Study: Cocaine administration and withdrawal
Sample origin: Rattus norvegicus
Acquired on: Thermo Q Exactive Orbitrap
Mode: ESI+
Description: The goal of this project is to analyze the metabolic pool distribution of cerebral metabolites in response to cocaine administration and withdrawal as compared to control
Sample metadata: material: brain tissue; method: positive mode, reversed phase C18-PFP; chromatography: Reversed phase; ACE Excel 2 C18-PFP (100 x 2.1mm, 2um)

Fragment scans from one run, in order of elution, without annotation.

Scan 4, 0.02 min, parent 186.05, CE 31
mz 77.10 intens 6, mz 95.15 intens 10, mz 104.17 intens 10, mz 110.20 intens 31, mz 120.05 intens 14, mz 123.14 intens 20, mz 139.10 intens 15, mz 140.17 intens 6, mz 142.94 intens 18, mz 149.21 intens 5, mz 151.09 intens 12, mz 153.08 intens 4, mz 157.19 intens 16, mz 158.21 intens 5, mz 167.11 intens 63, mz 168.28 intens 34, mz 169.01 intens 83, mz 169.98 intens 100

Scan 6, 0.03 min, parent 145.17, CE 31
mz 85.13 intens 87, mz 86.15 intens 6, mz 98.25 intens 4, mz 99.13 intens 20, mz 102.02 intens 4, mz 103.20 intens 6, mz 126.24 intens 6, mz 127.09 intens 100

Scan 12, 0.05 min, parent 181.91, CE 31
mz 133.16 intens 50, mz 134.13 intens 100, mz 135.20 intens 44, mz 136.13 intens 6, mz 153.20 intens 4, mz 154.17 intens 5, mz 162.06 intens 4, mz 163.17 intens 15, mz 163.99 intens 26, mz 165.00 intens 4

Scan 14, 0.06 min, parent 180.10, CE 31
mz 105.16 intens 5, mz 132.10 intens 4, mz 133.16 intens 61, mz 134.14 intens 63, mz 135.10 intens 19, mz 138.21 intens 4, mz 151.01 intens 12, mz 152.06 intens 15, mz 161.18 intens 18, mz 162.04 intens 38, mz 163.07 intens 100

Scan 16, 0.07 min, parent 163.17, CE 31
mz 89.17 intens 28, mz 101.13 intens 5, mz 105.15 intens 5, mz 107.08 intens 100, mz 117.08 intens 14, mz 118.02 intens 8, mz 119.00 intens 6, mz 121.19 intens 4, mz 127.12 intens 3, mz 131.13 intens 6, mz 131.99 intens 24, mz 134.01 intens 16, mz 135.15 intens 7, mz 136.02 intens 4, mz 144.00 intens 4, mz 145.12 intens 27, mz 145.96 intens 36, mz 147.12 intens 4

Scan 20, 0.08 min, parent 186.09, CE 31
mz 77.19 intens 6, mz 95.10 intens 10, mz 104.10 intens 9, mz 110.07 intens 34, mz 111.16 intens 4, mz 120.04 intens 11, mz 123.14 intens 17, mz 139.14 intens 17, mz 140.23 intens 7, mz 142.92 intens 17, mz 149.19 intens 5, mz 150.97 intens 15, mz 157.12 intens 15, mz 158.20 intens 4, mz 167.05 intens 57, mz 168.22 intens 35, mz 169.07 intens 100, mz 170.03 intens 97

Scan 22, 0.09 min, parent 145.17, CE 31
mz 85.14 intens 81, mz 86.21 intens 5, mz 98.23 intens 4, mz 99.16 intens 20, mz 102.00 intens 5, mz 103.20 intens 5, mz 127.04 intens 100

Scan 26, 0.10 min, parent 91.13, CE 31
mz 72.19 intens 4, mz 73.15 intens 100

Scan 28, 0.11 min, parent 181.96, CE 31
mz 105.12 intens 4, mz 133.11 intens 46, mz 134.13 intens 100, mz 135.12 intens 42, mz 136.13 intens 6, mz 153.11 intens 4, mz 154.17 intens 6, mz 162.01 intens 3, mz 163.29 intens 18, mz 164.05 intens 28, mz 165.09 intens 4

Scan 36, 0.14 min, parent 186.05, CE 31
mz 77.20 intens 7, mz 95.13 intens 10, mz 104.05 intens 12, mz 110.11 intens 32, mz 111.14 intens 5, mz 120.00 intens 14, mz 123.12 intens 21, mz 138.26 intens 5, mz 139.22 intens 13, mz 140.15 intens 5, mz 142.95 intens 19, mz 149.15 intens 6, mz 151.15 intens 11, mz 157.19 intens 13, mz 167.10 intens 65, mz 168.25 intens 32, mz 169.04 intens 85, mz 170.01 intens 100

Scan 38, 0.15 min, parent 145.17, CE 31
mz 85.10 intens 88, mz 86.14 intens 5, mz 98.26 intens 4, mz 99.17 intens 21, mz 102.01 intens 4, mz 103.18 intens 6, mz 126.27 intens 6, mz 127.06 intens 100

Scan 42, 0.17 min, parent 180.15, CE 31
mz 105.20 intens 3, mz 122.96 intens 4, mz 132.14 intens 3, mz 133.16 intens 57, mz 134.12 intens 82, mz 135.13 intens 19, mz 137.14 intens 4, mz 138.27 intens 4, mz 145.15 intens 3, mz 148.06 intens 4, mz 151.04 intens 10, mz 152.06 intens 15, mz 161.16 intens 14, mz 162.12 intens 46, mz 163.13 intens 100

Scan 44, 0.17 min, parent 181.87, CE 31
mz 133.16 intens 50, mz 134.14 intens 100, mz 135.13 intens 43, mz 136.11 intens 7, mz 149.04 intens 3, mz 153.13 intens 4, mz 154.14 intens 6, mz 162.04 intens 4, mz 163.25 intens 18, mz 164.05 intens 27, mz 165.11 intens 5

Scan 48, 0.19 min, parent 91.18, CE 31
mz 73.12 intens 100

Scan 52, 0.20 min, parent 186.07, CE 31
mz 77.05 intens 8, mz 95.11 intens 10, mz 104.12 intens 14, mz 110.06 intens 35, mz 111.15 intens 6, mz 120.10 intens 14, mz 123.15 intens 20, mz 139.15 intens 15, mz 140.13 intens 7, mz 142.93 intens 19, mz 149.21 intens 6, mz 151.25 intens 9, mz 157.13 intens 17, mz 158.19 intens 7, mz 167.04 intens 64, mz 168.25 intens 41, mz 169.01 intens 79, mz 170.00 intens 100

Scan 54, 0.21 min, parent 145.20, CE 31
mz 85.13 intens 81, mz 86.12 intens 6, mz 99.07 intens 19, mz 101.97 intens 4, mz 103.19 intens 5, mz 127.03 intens 100

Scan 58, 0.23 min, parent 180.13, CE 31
mz 105.15 intens 5, mz 121.15 intens 3, mz 132.29 intens 7, mz 133.15 intens 60, mz 134.12 intens 68, mz 135.11 intens 20, mz 137.14 intens 5, mz 138.29 intens 6, mz 151.04 intens 16, mz 152.03 intens 18, mz 153.10 intens 3, mz 161.01 intens 13, mz 162.08 intens 52, mz 163.09 intens 100

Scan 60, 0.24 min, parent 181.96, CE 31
mz 133.16 intens 49, mz 134.14 intens 100, mz 135.13 intens 46, mz 136.19 intens 6, mz 153.16 intens 4, mz 154.14 intens 7, mz 163.29 intens 16, mz 164.04 intens 25, mz 165.09 intens 4

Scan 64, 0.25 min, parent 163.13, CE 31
mz 89.17 intens 30, mz 101.17 intens 6, mz 105.10 intens 5, mz 107.07 intens 100, mz 117.09 intens 13, mz 118.05 intens 7, mz 119.09 intens 7, mz 121.20 intens 4, mz 126.98 intens 4, mz 131.08 intens 4, mz 132.00 intens 18, mz 133.97 intens 13, mz 135.10 intens 5, mz 135.98 intens 4, mz 144.09 intens 5, mz 145.09 intens 21, mz 146.01 intens 23, mz 147.12 intens 4

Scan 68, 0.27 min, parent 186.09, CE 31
mz 77.13 intens 7, mz 95.09 intens 8, mz 104.13 intens 11, mz 110.12 intens 30, mz 111.19 intens 5, mz 120.11 intens 13, mz 123.20 intens 21, mz 138.18 intens 5, mz 139.13 intens 12, mz 143.10 intens 17, mz 149.14 intens 5, mz 151.17 intens 12, mz 157.11 intens 16, mz 158.14 intens 6, mz 167.10 intens 60, mz 168.23 intens 37, mz 169.06 intens 96, mz 170.02 intens 100

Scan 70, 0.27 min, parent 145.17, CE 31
mz 85.12 intens 94, mz 86.11 intens 6, mz 98.22 intens 5, mz 99.10 intens 19, mz 102.09 intens 5, mz 103.14 intens 6, mz 126.17 intens 5, mz 127.05 intens 100

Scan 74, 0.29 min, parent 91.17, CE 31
mz 63.15 intens 3, mz 72.55 intens 19, mz 73.20 intens 100, mz 91.09 intens 3

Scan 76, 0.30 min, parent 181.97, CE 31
mz 105.14 intens 4, mz 133.15 intens 48, mz 134.15 intens 100, mz 135.13 intens 46, mz 136.16 intens 7, mz 154.17 intens 7, mz 163.26 intens 19, mz 164.02 intens 25, mz 165.18 intens 3

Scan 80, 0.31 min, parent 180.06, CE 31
mz 105.14 intens 4, mz 132.08 intens 5, mz 133.09 intens 50, mz 134.13 intens 54, mz 135.12 intens 20, mz 137.06 intens 4, mz 146.95 intens 5, mz 150.99 intens 14, mz 152.12 intens 14, mz 161.06 intens 19, mz 162.02 intens 44, mz 163.16 intens 100

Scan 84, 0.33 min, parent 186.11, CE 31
mz 77.13 intens 6, mz 95.14 intens 9, mz 104.13 intens 9, mz 110.16 intens 30, mz 120.11 intens 12, mz 123.14 intens 17, mz 138.14 intens 4, mz 139.12 intens 12, mz 143.12 intens 13, mz 149.22 intens 5, mz 150.56 intens 5, mz 151.18 intens 9, mz 157.10 intens 12, mz 158.21 intens 4, mz 167.08 intens 55, mz 168.25 intens 33, mz 169.06 intens 80, mz 170.09 intens 100

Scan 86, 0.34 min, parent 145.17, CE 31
mz 85.14 intens 93, mz 86.12 intens 6, mz 98.09 intens 3, mz 99.09 intens 23, mz 102.08 intens 5, mz 103.13 intens 6, mz 126.25 intens 7, mz 127.08 intens 100

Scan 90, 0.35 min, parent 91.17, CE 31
mz 72.23 intens 5, mz 73.12 intens 100

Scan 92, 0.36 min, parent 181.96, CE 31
mz 105.18 intens 4, mz 133.16 intens 49, mz 134.15 intens 100, mz 135.13 intens 43, mz 136.14 intens 8, mz 153.16 intens 4, mz 154.13 intens 7, mz 161.97 intens 3, mz 163.10 intens 14, mz 163.98 intens 36, mz 165.07 intens 5

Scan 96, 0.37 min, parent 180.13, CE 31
mz 122.97 intens 5, mz 132.08 intens 5, mz 133.15 intens 58, mz 134.19 intens 70, mz 135.18 intens 21, mz 138.16 intens 5, mz 146.96 intens 3, mz 150.96 intens 13, mz 152.16 intens 16, mz 161.15 intens 16, mz 162.01 intens 39, mz 163.06 intens 100

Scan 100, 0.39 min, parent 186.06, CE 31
mz 77.12 intens 6, mz 95.13 intens 11, mz 104.08 intens 10, mz 110.08 intens 38, mz 111.07 intens 6, mz 120.13 intens 13, mz 123.15 intens 21, mz 139.14 intens 17, mz 142.95 intens 20, mz 149.22 intens 6, mz 151.19 intens 10, mz 153.05 intens 5, mz 157.09 intens 14, mz 158.08 intens 5, mz 167.09 intens 74, mz 168.26 intens 39, mz 169.02 intens 81, mz 170.01 intens 100

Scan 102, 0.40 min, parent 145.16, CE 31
mz 85.13 intens 88, mz 86.13 intens 5, mz 99.11 intens 18, mz 101.98 intens 6, mz 103.10 intens 6, mz 127.02 intens 100

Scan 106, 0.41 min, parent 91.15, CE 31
mz 72.45 intens 6, mz 73.08 intens 100

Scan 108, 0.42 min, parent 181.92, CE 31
mz 133.17 intens 45, mz 134.14 intens 100, mz 135.13 intens 36, mz 136.16 intens 5, mz 153.27 intens 3, mz 154.12 intens 7, mz 163.22 intens 14, mz 163.99 intens 33, mz 165.11 intens 3

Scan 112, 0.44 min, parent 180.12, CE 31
mz 123.12 intens 4, mz 132.12 intens 6, mz 133.13 intens 49, mz 134.13 intens 67, mz 135.21 intens 17, mz 138.22 intens 3, mz 145.08 intens 5, mz 146.82 intens 4, mz 151.00 intens 13, mz 152.12 intens 16, mz 161.30 intens 21, mz 162.09 intens 42, mz 163.09 intens 100

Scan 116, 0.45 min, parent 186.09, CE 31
mz 77.12 intens 7, mz 95.06 intens 11, mz 104.15 intens 11, mz 110.20 intens 31, mz 111.24 intens 5, mz 120.01 intens 15, mz 123.20 intens 26, mz 139.10 intens 13, mz 140.15 intens 7, mz 142.88 intens 19, mz 149.12 intens 7, mz 151.06 intens 19, mz 157.14 intens 15, mz 158.17 intens 6, mz 167.07 intens 66, mz 168.27 intens 42, mz 169.02 intens 100, mz 169.97 intens 98

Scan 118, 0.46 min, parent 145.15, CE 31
mz 85.12 intens 81, mz 86.23 intens 6, mz 98.12 intens 3, mz 99.08 intens 22, mz 101.97 intens 5, mz 103.11 intens 6, mz 126.26 intens 5, mz 127.07 intens 100

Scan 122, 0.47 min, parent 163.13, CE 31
mz 89.09 intens 28, mz 101.13 intens 7, mz 105.17 intens 4, mz 107.04 intens 100, mz 117.11 intens 17, mz 118.02 intens 4, mz 119.10 intens 6, mz 121.17 intens 5, mz 131.17 intens 4, mz 132.01 intens 12, mz 134.10 intens 6, mz 135.06 intens 8, mz 135.96 intens 5, mz 144.13 intens 5, mz 145.09 intens 22, mz 146.01 intens 46, mz 147.10 intens 4

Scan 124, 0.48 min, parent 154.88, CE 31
mz 81.14 intens 5, mz 93.17 intens 24, mz 95.22 intens 11, mz 97.12 intens 5, mz 99.09 intens 5, mz 108.24 intens 8, mz 109.15 intens 38, mz 110.11 intens 13, mz 111.16 intens 5, mz 113.17 intens 8, mz 121.09 intens 7, mz 122.07 intens 43, mz 123.13 intens 5, mz 126.07 intens 7, mz 127.11 intens 10, mz 135.97 intens 68, mz 137.16 intens 100, mz 138.16 intens 5

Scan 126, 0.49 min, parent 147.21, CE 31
mz 58.11 intens 4, mz 72.13 intens 51, mz 73.22 intens 4, mz 75.13 intens 27, mz 112.15 intens 12, mz 129.14 intens 100, mz 130.16 intens 12

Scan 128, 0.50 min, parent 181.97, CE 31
mz 133.12 intens 48, mz 134.11 intens 100, mz 135.11 intens 43, mz 136.17 intens 6, mz 153.06 intens 6, mz 154.12 intens 6, mz 162.08 intens 4, mz 163.21 intens 20, mz 163.97 intens 46, mz 165.09 intens 4

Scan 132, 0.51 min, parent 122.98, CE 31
mz 57.14 intens 18, mz 67.24 intens 4, mz 79.04 intens 42, mz 81.07 intens 100, mz 94.13 intens 11, mz 95.18 intens 37, mz 104.75 intens 7, mz 114.80 intens 4, mz 123.03 intens 6

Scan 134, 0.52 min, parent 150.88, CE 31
mz 107.11 intens 17, mz 109.20 intens 4, mz 123.18 intens 6, mz 132.92 intens 100

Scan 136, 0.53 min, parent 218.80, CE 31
mz 200.87 intens 100, mz 218.77 intens 6

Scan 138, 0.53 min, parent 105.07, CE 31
mz 87.12 intens 100

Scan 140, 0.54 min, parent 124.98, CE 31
mz 58.04 intens 10, mz 69.23 intens 9, mz 79.24 intens 4, mz 80.13 intens 5, mz 81.07 intens 35, mz 82.11 intens 10, mz 83.26 intens 4, mz 84.18 intens 7, mz 85.13 intens 12, mz 95.08 intens 5, mz 96.39 intens 7, mz 97.05 intens 17, mz 98.17 intens 13, mz 101.54 intens 4, mz 103.36 intens 6, mz 106.94 intens 12, mz 115.18 intens 100, mz 116.06 intens 5

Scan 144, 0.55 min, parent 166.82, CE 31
mz 107.19 intens 8, mz 109.14 intens 4, mz 120.09 intens 27, mz 121.11 intens 26, mz 122.04 intens 4, mz 123.14 intens 20, mz 125.17 intens 9, mz 128.96 intens 4, mz 135.06 intens 9, mz 136.51 intens 18, mz 137.18 intens 4, mz 138.20 intens 15, mz 139.17 intens 24, mz 148.23 intens 28, mz 149.01 intens 100, mz 157.54 intens 8, mz 158.29 intens 7, mz 167.06 intens 5

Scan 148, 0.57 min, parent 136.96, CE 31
mz 81.27 intens 5, mz 93.15 intens 11, mz 94.23 intens 3, mz 95.01 intens 9, mz 107.10 intens 3, mz 108.07 intens 23, mz 109.23 intens 16, mz 110.20 intens 4, mz 117.33 intens 11, mz 117.99 intens 100, mz 119.02 intens 56, mz 128.14 intens 5

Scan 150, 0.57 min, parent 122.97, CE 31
mz 57.13 intens 13, mz 67.14 intens 9, mz 79.13 intens 24, mz 81.20 intens 100, mz 95.17 intens 51, mz 96.25 intens 3, mz 105.05 intens 20, mz 122.82 intens 21

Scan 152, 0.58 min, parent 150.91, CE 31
mz 90.17 intens 5, mz 93.22 intens 8, mz 95.22 intens 7, mz 104.01 intens 12, mz 105.18 intens 7, mz 106.22 intens 6, mz 107.22 intens 95, mz 109.15 intens 19, mz 122.32 intens 32, mz 123.16 intens 92, mz 124.08 intens 9, mz 127.22 intens 17, mz 130.37 intens 9, mz 131.40 intens 17, mz 132.01 intens 74, mz 133.14 intens 100, mz 134.21 intens 8, mz 135.22 intens 5

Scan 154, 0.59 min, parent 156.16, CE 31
mz 110.15 intens 100

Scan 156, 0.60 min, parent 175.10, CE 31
mz 60.12 intens 52, mz 70.19 intens 6, mz 112.15 intens 6, mz 114.27 intens 3, mz 116.08 intens 50, mz 130.18 intens 35, mz 157.15 intens 79, mz 158.21 intens 100

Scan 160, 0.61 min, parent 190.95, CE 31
mz 122.91 intens 100

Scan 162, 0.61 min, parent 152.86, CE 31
mz 84.94 intens 5, mz 93.10 intens 3, mz 94.96 intens 4, mz 121.04 intens 100, mz 122.12 intens 4, mz 124.06 intens 12, mz 125.05 intens 5, mz 134.33 intens 11, mz 135.20 intens 9, mz 136.54 intens 4

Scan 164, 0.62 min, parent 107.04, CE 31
mz 60.17 intens 100, mz 61.16 intens 6, mz 88.13 intens 30, mz 107.05 intens 6

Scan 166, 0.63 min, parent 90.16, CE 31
mz 72.04 intens 100

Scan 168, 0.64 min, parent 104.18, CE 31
mz 60.10 intens 100, mz 86.14 intens 4, mz 87.12 intens 4, mz 104.22 intens 41

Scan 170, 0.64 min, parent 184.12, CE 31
mz 60.12 intens 13, mz 86.14 intens 100, mz 87.16 intens 5, mz 125.01 intens 27, mz 166.15 intens 4

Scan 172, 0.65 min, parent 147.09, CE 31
mz 130.05 intens 100

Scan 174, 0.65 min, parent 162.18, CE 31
mz 60.13 intens 89, mz 61.20 intens 3, mz 85.02 intens 8, mz 102.22 intens 36, mz 103.08 intens 100, mz 104.14 intens 4

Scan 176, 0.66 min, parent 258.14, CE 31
mz 104.15 intens 100
